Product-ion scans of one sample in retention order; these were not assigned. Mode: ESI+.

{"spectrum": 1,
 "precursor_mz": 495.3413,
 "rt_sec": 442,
 "ms2": [[89.0558,41],[117.0888,26],[133.0816,100],[134.0861,18],[175.0943,16],[177.1107,77],[199.1227,14],[221.1342,33],[241.2111,69],[271.2597,14],[283.1758,24],[289.1629,19],[333.1811,18],[377.2170,16]]}

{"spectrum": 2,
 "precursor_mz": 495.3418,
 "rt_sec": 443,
 "ms2": [[89.0564,40],[133.0822,95],[134.0843,15],[155.0927,18],[177.1086,76],[221.1324,24],[239.1454,14],[241.2124,100],[242.2182,13],[283.1705,28],[289.1627,23],[333.1868,20],[375.1984,15],[495.3364,31]]}

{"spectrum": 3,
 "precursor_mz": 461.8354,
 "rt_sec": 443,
 "ms2": [[89.0549,30],[102.0642,16],[127.1406,15],[133.0826,100],[177.1089,74],[195.1185,13],[277.1833,20],[283.1674,16],[319.2266,13],[427.3192,24],[428.2796,19],[441.3107,14],[459.3280,58],[460.3052,24]]}

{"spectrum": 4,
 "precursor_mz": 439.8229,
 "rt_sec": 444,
 "ms2": [[89.0550,28],[102.0632,12],[133.0820,100],[144.0690,14],[151.0901,9],[177.1077,39],[221.1330,9],[239.1451,50],[240.1479,17],[371.2142,9],[421.3515,52],[422.3524,22],[423.3495,12],[437.2325,10]]}

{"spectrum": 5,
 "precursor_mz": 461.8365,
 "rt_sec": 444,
 "ms2": [[89.0550,79],[133.0813,100],[161.0925,29],[164.9158,19],[177.1104,60],[209.1146,19],[319.2207,22],[355.2296,21],[427.3286,20],[428.2717,53],[428.7690,27],[441.3410,26],[459.3102,54],[460.3204,21]]}

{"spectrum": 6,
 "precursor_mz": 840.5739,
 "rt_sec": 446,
 "ms2": [[133.0841,2],[134.0836,1],[177.1097,4],[178.1111,2],[179.1131,1],[184.2130,1],[221.1326,1],[222.1384,1],[820.6154,1],[836.6152,3],[837.6356,1],[838.6159,1],[840.5726,100]]}

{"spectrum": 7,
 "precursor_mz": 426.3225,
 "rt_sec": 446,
 "ms2": [[102.0636,17],[133.0822,100],[134.0683,17],[153.1230,19],[177.1099,85],[221.1319,34],[239.1382,22],[283.1769,32],[289.1554,30],[307.1614,23],[324.3275,21],[333.1929,17],[393.2046,21],[424.1849,20]]}

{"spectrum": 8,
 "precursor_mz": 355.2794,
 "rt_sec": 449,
 "ms2": [[98.9686,5],[147.0458,6],[147.0875,6],[161.0254,5],[183.1369,7],[184.2052,6],[215.1371,5],[221.0957,5],[258.1250,5],[261.1194,7],[337.2208,13],[349.1679,7],[353.2674,12],[355.2778,100]]}

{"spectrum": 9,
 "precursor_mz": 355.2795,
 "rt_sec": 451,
 "ms2": [[165.0094,5],[173.0641,6],[191.0697,5],[217.0868,8],[243.1015,7],[255.1761,5],[319.2086,8],[321.2173,10],[337.2163,7],[338.2254,5],[339.2142,7],[353.2005,6],[353.2619,5],[355.2801,100]]}

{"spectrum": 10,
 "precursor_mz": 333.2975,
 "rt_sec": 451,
 "ms2": [[105.0276,56],[106.0355,5],[149.0558,100],[150.0601,10],[240.2675,6]]}

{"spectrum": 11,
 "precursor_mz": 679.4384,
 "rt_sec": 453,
 "ms2": [[337.1023,41],[338.1043,6],[365.1342,100],[366.1368,23],[677.4463,26],[679.4373,74]]}

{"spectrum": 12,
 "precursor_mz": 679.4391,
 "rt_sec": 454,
 "ms2": [[188.0872,3],[206.0975,7],[337.1013,44],[338.1027,7],[355.2790,3],[365.1335,100],[366.1367,23],[367.1373,4],[498.3724,6],[516.3913,5],[517.3909,4],[677.4508,22],[679.4383,90]]}

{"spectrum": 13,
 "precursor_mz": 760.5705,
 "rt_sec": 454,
 "ms2": [[89.0563,28],[133.0839,100],[134.0834,14],[177.1078,44],[219.1248,10],[265.1599,16],[283.1728,10],[285.2502,15],[330.2997,12],[337.1058,16],[459.2801,10],[547.3401,12],[561.3328,9],[760.5710,84]]}

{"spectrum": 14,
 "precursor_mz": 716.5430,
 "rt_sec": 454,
 "ms2": [[89.0546,34],[117.0876,17],[127.1440,17],[133.0813,100],[177.1074,73],[191.0875,24],[207.1240,17],[279.1370,19],[329.2644,15],[329.2988,26],[503.3004,16],[699.4875,21],[699.5335,28],[716.5399,63]]}

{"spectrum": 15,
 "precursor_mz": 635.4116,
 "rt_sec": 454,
 "ms2": [[177.0937,2],[305.1408,2],[311.2547,5],[337.1022,38],[338.1041,4],[355.2837,3],[365.1307,4],[371.2064,2],[443.1863,2],[575.4149,2],[632.4120,3],[633.3478,3],[633.4215,37],[635.4122,100]]}

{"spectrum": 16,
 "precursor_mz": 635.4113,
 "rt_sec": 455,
 "ms2": [[211.1430,2],[275.2734,2],[311.0699,2],[311.2514,3],[319.2160,3],[337.1020,34],[338.0983,5],[365.1332,2],[575.4126,2],[591.3785,4],[632.4232,3],[633.4196,54],[635.4115,100]]}

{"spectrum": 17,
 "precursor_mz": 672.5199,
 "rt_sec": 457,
 "ms2": [[103.0353,12],[127.1425,8],[131.0672,12],[133.0833,42],[163.0745,8],[163.0945,9],[177.1098,12],[191.0872,8],[235.1141,6],[329.3002,7],[355.2805,100],[356.2819,47],[473.2582,6],[655.4929,11]]}

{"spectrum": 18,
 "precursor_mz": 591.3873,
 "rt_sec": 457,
 "ms2": [[210.1344,3],[224.1345,2],[239.1696,3],[305.0877,2],[355.2819,2],[383.3761,2],[411.3600,3],[457.3650,2],[525.7979,2],[547.3535,4],[589.3253,2],[589.3961,46],[589.4976,3],[591.3867,100]]}

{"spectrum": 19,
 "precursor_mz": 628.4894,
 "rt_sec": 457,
 "ms2": [[89.0545,10],[103.0347,15],[133.0802,25],[147.0606,9],[177.1104,24],[311.2517,19],[312.2561,10],[337.1029,100],[338.1069,37],[339.1051,9],[393.3449,19],[411.3625,11],[431.3756,9],[611.4727,13]]}

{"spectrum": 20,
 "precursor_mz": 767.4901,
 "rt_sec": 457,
 "ms2": [[171.0983,2],[247.1602,2],[312.2586,2],[319.2513,2],[355.2735,3],[398.2137,2],[405.2374,2],[485.2881,2],[707.4966,2],[723.4640,4],[765.3957,2],[765.5352,47],[765.8422,2],[767.4951,100]]}

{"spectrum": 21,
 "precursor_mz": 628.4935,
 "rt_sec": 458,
 "ms2": [[103.0336,14],[133.0838,42],[177.1079,19],[311.2504,17],[337.1034,100],[338.1073,32],[339.1072,18],[393.3462,26],[411.3575,16],[412.3568,10],[413.3774,11],[415.2481,9],[429.3738,9],[611.4727,11]]}

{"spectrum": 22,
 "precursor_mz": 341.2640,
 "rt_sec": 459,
 "ms2": [[95.0789,8],[105.0296,100],[109.0977,9],[127.0166,8],[128.0612,8],[135.0394,9],[146.9217,8],[163.0717,27],[207.0523,8],[277.0912,9],[288.1421,9],[310.2102,11],[339.3029,8],[341.2618,52]]}

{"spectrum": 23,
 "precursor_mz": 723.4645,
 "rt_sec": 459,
 "ms2": [[122.1036,4],[135.0741,3],[183.2139,3],[284.1709,3],[354.2000,3],[365.1271,4],[369.1645,3],[393.2168,3],[424.7469,3],[447.3124,3],[663.4509,3],[721.2743,4],[721.5019,84],[723.4679,100]]}

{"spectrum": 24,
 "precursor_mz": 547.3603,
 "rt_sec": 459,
 "ms2": [[133.0830,5],[173.0797,4],[241.0023,4],[261.1041,4],[319.1363,4],[337.1014,28],[337.2264,4],[355.2874,4],[363.1589,11],[487.3507,14],[488.3560,4],[528.2818,4],[545.3668,100],[547.3583,79]]}

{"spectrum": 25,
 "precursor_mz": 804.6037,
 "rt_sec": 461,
 "ms2": [[89.0537,21],[133.0811,100],[175.0929,17],[177.1093,20],[221.1351,40],[265.1634,11],[337.1035,59],[338.1010,12],[355.2775,28],[489.3157,24],[547.3224,13],[591.3546,16],[787.5820,12],[804.6027,62]]}

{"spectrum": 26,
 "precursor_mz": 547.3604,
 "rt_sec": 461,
 "ms2": [[337.1033,19],[338.1097,4],[487.3593,10],[529.3787,3],[545.3669,100],[545.4727,3],[547.3614,49]]}

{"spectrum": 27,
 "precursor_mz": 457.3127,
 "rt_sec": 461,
 "ms2": [[105.0688,4],[109.0958,3],[147.0799,5],[186.0971,3],[253.1887,4],[271.0753,3],[275.1118,14],[303.7109,3],[357.2229,3],[369.2540,4],[372.2993,4],[399.3077,6],[441.3201,5],[457.3128,100]]}

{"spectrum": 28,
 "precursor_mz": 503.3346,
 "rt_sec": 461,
 "ms2": [[81.0650,3],[161.1276,3],[192.1317,3],[319.1366,6],[443.3324,13],[482.2472,3],[501.3382,100],[501.3687,88],[503.3401,24]]}

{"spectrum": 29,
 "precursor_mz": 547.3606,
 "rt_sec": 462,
 "ms2": [[337.1068,9],[487.3585,6],[489.3535,3],[545.3734,96],[545.3920,100],[547.3604,33]]}

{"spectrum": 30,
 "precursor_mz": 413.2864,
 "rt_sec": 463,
 "ms2": [[91.0507,11],[105.0313,14],[112.0327,11],[131.0830,11],[133.0956,17],[137.0562,18],[147.1139,18],[215.1479,12],[231.0860,25],[347.2955,11],[355.2737,11],[395.3621,18],[411.3066,13],[413.2860,100]]}

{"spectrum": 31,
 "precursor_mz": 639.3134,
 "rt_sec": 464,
 "ms2": [[325.1958,100],[326.2000,17],[337.1027,77],[338.1070,15],[636.4233,3]]}

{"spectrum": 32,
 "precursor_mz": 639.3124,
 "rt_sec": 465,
 "ms2": [[325.1964,100],[326.1989,14],[327.2033,4],[337.1025,83],[338.1067,11]]}

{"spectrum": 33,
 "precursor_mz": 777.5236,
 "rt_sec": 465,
 "ms2": [[355.2799,79],[356.2824,18],[389.1677,3],[445.2316,100],[446.2361,21],[447.2345,4]]}

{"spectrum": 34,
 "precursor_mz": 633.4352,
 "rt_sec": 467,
 "ms2": [[303.2119,3],[325.1967,4],[326.2031,2],[337.1064,22],[338.1034,3],[365.1379,2],[396.3863,2],[413.3703,3],[415.2327,2],[416.3860,2],[630.4259,2],[631.3546,2],[631.4244,8],[633.4341,100]]}

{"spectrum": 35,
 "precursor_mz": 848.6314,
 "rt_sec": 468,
 "ms2": [[127.1434,13],[133.0827,100],[177.1087,36],[197.2205,22],[221.1334,18],[265.1536,14],[283.1723,12],[285.2774,28],[327.2038,21],[329.2969,17],[356.2799,14],[399.3005,11],[831.6146,28],[848.6278,96]]}

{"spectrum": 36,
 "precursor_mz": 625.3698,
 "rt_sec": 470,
 "ms2": [[133.0800,6],[177.1090,5],[311.2546,24],[312.2599,5],[325.1984,16],[337.1024,100],[338.1057,24],[413.3708,4],[622.4449,3]]}

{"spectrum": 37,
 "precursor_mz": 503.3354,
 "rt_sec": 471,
 "ms2": [[443.3336,8],[485.3411,4],[501.3691,100],[503.3379,20]]}

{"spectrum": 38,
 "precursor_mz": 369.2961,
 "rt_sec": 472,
 "ms2": [[91.0507,10],[137.1236,10],[199.0440,7],[228.0385,9],[233.0674,15],[277.1104,9],[277.2511,7],[301.2056,7],[317.1930,8],[324.3285,7],[325.2453,9],[337.1912,7],[355.2341,8],[369.2938,100]]}

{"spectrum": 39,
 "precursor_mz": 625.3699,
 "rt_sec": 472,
 "ms2": [[133.0811,7],[311.2539,22],[312.2607,5],[325.1960,6],[337.1025,100],[338.1060,20],[381.3491,5],[395.3679,3],[409.3442,4],[413.3770,5],[427.3519,7]]}

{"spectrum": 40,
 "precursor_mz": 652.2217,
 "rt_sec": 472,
 "ms2": [[337.1024,100],[338.1082,19],[365.1338,26],[366.1349,5]]}

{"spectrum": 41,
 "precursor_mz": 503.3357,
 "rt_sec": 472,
 "ms2": [[443.3297,4],[485.3283,5],[501.2595,3],[501.3734,100],[503.3360,28]]}

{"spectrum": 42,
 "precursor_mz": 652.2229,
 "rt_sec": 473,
 "ms2": [[337.1021,100],[338.1068,19],[365.1330,15]]}

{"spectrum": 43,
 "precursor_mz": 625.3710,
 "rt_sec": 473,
 "ms2": [[161.1301,6],[311.2527,19],[312.2556,4],[337.1026,100],[338.1049,16],[339.1101,4],[381.3475,8],[395.3640,5],[399.3595,7],[400.3650,4],[409.3435,9],[413.3741,6],[427.3550,16],[428.3571,6]]}

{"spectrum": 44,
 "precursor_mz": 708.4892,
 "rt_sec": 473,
 "ms2": [[137.0570,8],[154.0829,23],[155.0658,8],[172.0941,21],[190.1022,9],[365.1336,92],[366.1371,21],[369.2975,6],[510.4162,26],[511.4146,8],[528.4262,100],[529.4294,44],[546.4326,24],[708.4952,8]]}

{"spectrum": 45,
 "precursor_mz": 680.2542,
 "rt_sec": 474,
 "ms2": [[337.1033,48],[338.1055,11],[355.2816,4],[365.1344,100],[366.1365,24],[677.4825,27],[678.4833,13]]}

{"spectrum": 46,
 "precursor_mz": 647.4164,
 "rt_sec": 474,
 "ms2": [[149.0563,11],[337.1030,100],[338.1105,3],[527.1565,3],[585.4177,3],[647.4157,35]]}

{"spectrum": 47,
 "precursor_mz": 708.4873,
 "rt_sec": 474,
 "ms2": [[137.0549,7],[142.0788,7],[154.0851,7],[172.0915,19],[190.1055,11],[355.2793,8],[365.1354,82],[366.1374,18],[369.2901,8],[510.4148,16],[528.4242,100],[529.4307,34],[530.4307,8],[546.4382,18]]}

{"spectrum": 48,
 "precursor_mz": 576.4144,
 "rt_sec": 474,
 "ms2": [[261.1055,5],[337.1010,14],[338.1083,6],[365.1336,11],[366.1354,6],[397.3436,100],[397.4101,3],[398.3482,24],[399.3494,6],[413.3757,4],[415.3570,5],[576.4139,83]]}

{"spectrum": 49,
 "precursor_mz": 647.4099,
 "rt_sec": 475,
 "ms2": [[149.0562,9],[163.0729,3],[337.1030,100],[338.1099,3],[355.2800,4],[585.4189,3],[647.4162,22]]}

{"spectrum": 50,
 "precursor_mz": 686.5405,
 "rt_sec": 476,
 "ms2": [[133.0807,5],[177.1123,4],[333.2957,4],[334.3009,4],[355.2804,100],[356.2819,18],[357.2892,4],[365.1349,3],[369.2937,12],[459.2866,4],[497.3453,3]]}

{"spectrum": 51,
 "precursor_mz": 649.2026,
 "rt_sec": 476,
 "ms2": [[149.0567,4],[337.1018,100],[338.1062,14],[365.1311,5],[647.4189,5],[647.4661,4],[649.2038,17]]}

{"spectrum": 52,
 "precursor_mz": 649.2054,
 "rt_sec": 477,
 "ms2": [[337.1024,100],[338.1057,16],[365.1350,6],[647.4652,4],[649.2038,12]]}

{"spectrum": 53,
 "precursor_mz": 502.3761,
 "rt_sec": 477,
 "ms2": [[87.0411,7],[89.0556,4],[120.0870,3],[125.0900,4],[133.0823,6],[177.1117,5],[179.1135,3],[283.1734,4],[483.3668,4],[487.3369,4],[499.3543,3],[499.8620,4],[500.3854,4],[502.3789,100]]}

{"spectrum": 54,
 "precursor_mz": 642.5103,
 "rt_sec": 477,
 "ms2": [[133.0810,39],[137.0561,12],[149.0576,61],[193.0784,17],[220.9363,12],[293.2083,12],[325.2022,43],[325.2708,44],[326.1991,19],[337.1022,100],[338.1070,37],[339.1125,19],[353.0907,13],[353.2057,12]]}

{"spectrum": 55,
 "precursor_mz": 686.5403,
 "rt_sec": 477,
 "ms2": [[127.1392,10],[133.0806,21],[177.1094,24],[200.1069,10],[317.6895,9],[337.1009,29],[355.2790,100],[356.2900,15],[369.2603,12],[369.2907,19],[371.2593,13],[401.2162,11],[487.3642,15],[529.3542,10]]}

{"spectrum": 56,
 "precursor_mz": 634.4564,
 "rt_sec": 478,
 "ms2": [[107.0710,5],[139.0894,5],[284.2704,7],[309.2849,5],[320.1996,5],[327.2729,7],[337.1001,30],[370.2724,5],[398.3577,5],[470.3808,6],[494.3297,5],[631.4189,51],[632.4144,23],[634.4611,100]]}

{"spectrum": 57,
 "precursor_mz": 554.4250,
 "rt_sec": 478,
 "ms2": [[88.0491,11],[133.0788,15],[135.0779,9],[149.0904,8],[203.0268,9],[251.9319,8],[255.2269,100],[255.2654,10],[256.2300,18],[267.1523,16],[309.2360,9],[311.2513,21],[312.2550,9],[426.1303,8]]}

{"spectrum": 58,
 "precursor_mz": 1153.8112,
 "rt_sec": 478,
 "ms2": [[133.0970,11],[175.1115,7],[229.1421,9],[331.1892,8],[337.0967,11],[353.2064,9],[397.3429,100],[398.3504,24],[415.3478,11],[575.0475,8],[577.4082,31],[578.4026,11],[777.7258,8],[875.3952,7]]}

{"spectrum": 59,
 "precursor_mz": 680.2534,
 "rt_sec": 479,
 "ms2": [[337.1023,41],[338.1060,11],[365.1336,100],[366.1376,20],[677.4765,13],[678.4794,7]]}

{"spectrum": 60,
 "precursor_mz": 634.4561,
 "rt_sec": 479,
 "ms2": [[135.1121,4],[309.2854,4],[311.2498,7],[329.2146,4],[337.0970,20],[338.1041,10],[347.2561,8],[365.1306,4],[387.2802,4],[631.2390,7],[631.4127,54],[632.4194,50],[632.5372,6],[634.4562,100]]}

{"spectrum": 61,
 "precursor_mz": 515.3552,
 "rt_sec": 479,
 "ms2": [[107.0794,5],[147.1122,5],[161.1288,6],[164.9233,7],[233.1544,5],[276.0642,5],[291.2152,5],[303.1927,5],[356.3410,5],[428.3439,5],[457.3581,5],[499.3359,6],[513.3397,8],[515.3549,100]]}

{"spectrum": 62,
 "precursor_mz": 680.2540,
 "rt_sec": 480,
 "ms2": [[337.1027,47],[338.1062,13],[365.1344,100],[366.1376,19],[677.4770,7]]}

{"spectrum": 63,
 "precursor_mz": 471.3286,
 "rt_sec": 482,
 "ms2": [[87.0356,4],[109.0919,5],[121.0968,8],[131.0814,4],[168.0941,4],[175.0929,4],[275.1143,5],[276.1095,4],[285.1922,6],[357.2794,7],[389.3076,4],[453.3326,7],[469.3332,4],[471.3255,100]]}

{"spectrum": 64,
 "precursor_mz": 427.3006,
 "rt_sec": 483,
 "ms2": [[119.0799,10],[143.0835,11],[151.1085,8],[157.0983,9],[179.0652,9],[181.0729,9],[189.1654,8],[191.0994,9],[201.1564,9],[212.0626,8],[256.2338,11],[286.1613,8],[311.2865,17],[427.3026,100]]}

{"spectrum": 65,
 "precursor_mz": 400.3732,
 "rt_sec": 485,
 "ms2": [[95.0806,15],[98.0949,14],[108.0377,14],[109.0998,15],[147.0773,13],[149.0569,14],[159.1114,19],[160.1131,22],[219.1389,21],[282.1112,16],[309.2783,22],[311.2943,100],[381.3497,14],[400.3751,18]]}

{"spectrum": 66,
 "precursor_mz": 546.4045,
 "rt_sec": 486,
 "ms2": [[141.1232,6],[267.1156,13],[289.2494,6],[293.2069,6],[297.2204,7],[319.2303,6],[333.2732,9],[334.2769,7],[337.1019,100],[338.1107,11],[343.2611,5],[384.3030,6],[434.2602,6],[546.4027,74]]}

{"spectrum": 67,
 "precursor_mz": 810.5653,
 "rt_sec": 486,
 "ms2": [[165.0891,20],[184.0683,29],[289.2434,15],[337.1018,100],[338.1053,31],[365.1297,30],[479.3104,22],[483.2682,18],[495.2571,24],[496.2592,22],[497.3487,16],[581.2855,17],[808.5655,14],[810.5689,82]]}

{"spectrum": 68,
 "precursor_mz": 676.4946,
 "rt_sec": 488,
 "ms2": [[133.0807,3],[163.0690,5],[333.2766,3],[337.1023,60],[338.1037,5],[365.1334,100],[366.1363,14]]}

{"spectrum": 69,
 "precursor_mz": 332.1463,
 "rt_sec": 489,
 "ms2": [[105.0299,84],[106.0316,5],[149.0555,100],[150.0606,12]]}

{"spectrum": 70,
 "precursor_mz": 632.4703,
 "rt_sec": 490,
 "ms2": [[133.0828,51],[134.0814,26],[289.2469,63],[333.2765,60],[337.1013,100],[338.1293,43],[447.2531,26],[460.3634,26],[599.3892,33],[613.4103,55],[614.4095,44],[629.4042,44],[630.4006,49],[630.4354,38]]}

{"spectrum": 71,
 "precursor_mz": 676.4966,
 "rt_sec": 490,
 "ms2": [[163.0716,5],[337.1021,50],[338.1019,4],[365.1331,100],[366.1361,13]]}

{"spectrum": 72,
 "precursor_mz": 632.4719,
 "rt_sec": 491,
 "ms2": [[133.0846,98],[165.0891,93],[201.0377,60],[209.1205,56],[289.2573,65],[290.2448,55],[333.2740,76],[337.1002,100],[338.1107,67],[365.1349,71],[447.2589,58],[585.4185,59],[613.4032,90],[630.4383,61]]}

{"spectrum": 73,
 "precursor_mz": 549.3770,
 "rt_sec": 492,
 "ms2": [[194.1176,6],[233.0729,6],[275.1973,4],[277.1006,5],[335.2474,4],[337.1061,100],[338.1060,12],[353.2702,4],[493.3365,4],[528.3177,4],[546.3978,28],[547.3575,19],[547.3998,24],[549.3748,86]]}

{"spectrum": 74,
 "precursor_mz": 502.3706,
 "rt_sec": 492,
 "ms2": [[94.0555,13],[95.0431,15],[133.0909,18],[141.0625,13],[163.1515,14],[209.0716,13],[215.1376,20],[216.0895,15],[267.1527,14],[275.2701,16],[444.3144,15],[469.3330,26],[499.3639,14],[502.3707,100]]}

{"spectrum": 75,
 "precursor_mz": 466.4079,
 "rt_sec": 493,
 "ms2": [[109.0987,100],[149.1287,57],[154.0884,57],[161.1239,64],[165.1566,64],[187.1646,56],[223.1468,57],[259.2043,59],[301.2120,59],[325.2832,56],[370.2774,56],[429.3271,97],[434.3286,61],[453.3303,61]]}

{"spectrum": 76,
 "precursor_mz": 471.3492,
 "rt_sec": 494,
 "ms2": [[149.1263,9],[175.1449,11],[227.1730,11],[257.1914,9],[259.2080,10],[339.2626,10],[348.2841,8],[366.2924,19],[367.2926,11],[383.3296,52],[425.3403,30],[426.3431,19],[453.3357,100],[454.3380,44]]}

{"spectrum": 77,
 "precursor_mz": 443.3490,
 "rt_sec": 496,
 "ms2": [[175.1042,10],[183.1146,13],[197.1293,13],[201.1185,14],[225.1624,17],[239.1379,20],[268.1713,9],[285.1820,21],[365.3150,22],[380.3396,12],[407.3280,16],[425.3491,13],[441.3151,11],[443.3463,100]]}

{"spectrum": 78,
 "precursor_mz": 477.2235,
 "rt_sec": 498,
 "ms2": [[145.0971,16],[161.0554,11],[163.1046,9],[170.9998,15],[197.0050,9],[251.0370,21],[279.0568,75],[307.1011,10],[363.1670,10],[389.1723,15],[423.1905,8],[475.3135,9],[475.3720,10],[477.2205,100]]}

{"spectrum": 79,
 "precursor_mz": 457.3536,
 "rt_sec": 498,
 "ms2": [[109.0983,10],[123.1139,7],[135.1155,12],[175.1092,6],[199.1469,10],[245.2208,11],[259.1996,7],[271.1519,8],[285.2198,6],[339.2676,9],[421.3535,11],[439.3592,9],[440.3536,8],[457.3502,100]]}

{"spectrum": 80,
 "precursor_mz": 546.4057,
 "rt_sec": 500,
 "ms2": [[99.0744,5],[133.0826,8],[177.1070,9],[233.0409,5],[233.0730,7],[289.2511,8],[333.2719,8],[337.1021,90],[338.1041,14],[359.2051,8],[367.1195,5],[401.2320,5],[477.2682,5],[546.4011,100]]}

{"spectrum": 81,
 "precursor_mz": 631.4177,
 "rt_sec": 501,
 "ms2": [[89.0475,4],[91.0521,5],[129.0101,4],[164.1091,4],[277.2183,5],[279.2253,6],[321.2409,4],[337.1031,22],[365.1307,7],[413.3651,9],[628.4084,8],[629.4030,15],[629.4603,4],[631.4152,100]]}

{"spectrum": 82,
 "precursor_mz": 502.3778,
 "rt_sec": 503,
 "ms2": [[93.0669,3],[97.0623,2],[108.0414,2],[121.0630,4],[123.1045,2],[161.0905,2],[231.1203,4],[261.1132,2],[289.2525,2],[467.3087,2],[469.3260,2],[484.3516,3],[499.3082,3],[502.3777,100]]}

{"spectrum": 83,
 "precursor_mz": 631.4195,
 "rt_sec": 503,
 "ms2": [[111.0690,11],[125.0903,9],[149.0911,15],[189.1163,13],[295.2252,11],[317.1367,9],[337.1061,29],[338.1011,15],[365.1385,23],[389.3015,9],[437.3325,9],[628.4094,15],[629.4362,35],[631.4148,100]]}

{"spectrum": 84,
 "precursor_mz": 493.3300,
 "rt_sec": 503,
 "ms2": [[89.0554,8],[133.0850,5],[137.0936,5],[185.0191,6],[211.0880,13],[214.1259,5],[236.1147,6],[285.2233,5],[307.1057,10],[363.2737,5],[379.1608,5],[467.3575,5],[491.3248,5],[493.3279,100]]}

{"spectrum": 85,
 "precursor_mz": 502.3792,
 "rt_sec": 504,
 "ms2": [[89.0556,8],[109.0960,6],[147.1115,6],[149.1326,7],[161.0966,6],[165.1282,6],[166.0956,7],[197.2248,6],[201.1149,6],[267.1537,8],[293.2125,10],[315.1765,10],[499.3071,6],[502.3744,100]]}

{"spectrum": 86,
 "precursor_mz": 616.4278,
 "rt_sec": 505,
 "ms2": [[95.0846,8],[115.0662,8],[133.0979,9],[201.0292,8],[203.0500,67],[221.0646,8],[337.1043,28],[475.3363,8],[479.3477,16],[485.3622,11],[613.4440,19],[614.4168,28],[614.6002,12],[616.4220,100]]}

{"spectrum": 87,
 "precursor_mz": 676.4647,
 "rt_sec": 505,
 "ms2": [[163.0701,3],[337.1037,46],[338.1040,6],[365.1345,100],[366.1389,14],[512.4305,7],[513.4355,3],[514.4052,10],[515.4142,6]]}

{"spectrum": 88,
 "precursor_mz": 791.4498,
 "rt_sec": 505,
 "ms2": [[337.1028,100],[338.1066,16],[339.1077,6],[365.1379,8],[449.3045,8],[450.3004,4],[456.3463,4],[477.3328,41],[478.3322,13],[479.3424,4]]}

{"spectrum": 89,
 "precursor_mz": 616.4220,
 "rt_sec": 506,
 "ms2": [[107.0800,15],[121.0985,15],[164.9169,22],[181.1257,16],[201.0401,17],[203.0493,57],[337.0555,20],[337.1026,88],[354.3483,15],[365.1277,23],[613.3851,17],[613.4740,18],[614.4377,52],[616.4233,100]]}

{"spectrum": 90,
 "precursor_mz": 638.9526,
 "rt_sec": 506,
 "ms2": [[117.0877,16],[175.1305,22],[281.2310,9],[325.1948,70],[325.2603,11],[326.2710,9],[337.1021,100],[338.1056,18],[395.3682,13],[411.3583,12],[412.3683,11],[619.4291,9],[621.3959,10],[637.4177,19]]}

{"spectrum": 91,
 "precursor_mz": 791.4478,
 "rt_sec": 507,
 "ms2": [[163.0739,7],[337.1016,100],[338.0993,7],[365.1322,18],[366.1346,13],[425.2753,4],[446.2371,7],[449.2980,16],[453.2845,5],[467.3166,9],[475.3193,6],[477.3314,34],[478.3298,20],[789.5348,14]]}

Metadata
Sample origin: Homo sapiens
Acquired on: maXis
Study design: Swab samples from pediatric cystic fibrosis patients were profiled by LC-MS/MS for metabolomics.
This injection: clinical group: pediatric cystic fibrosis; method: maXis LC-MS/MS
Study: Pediatric CF samples
MassIVE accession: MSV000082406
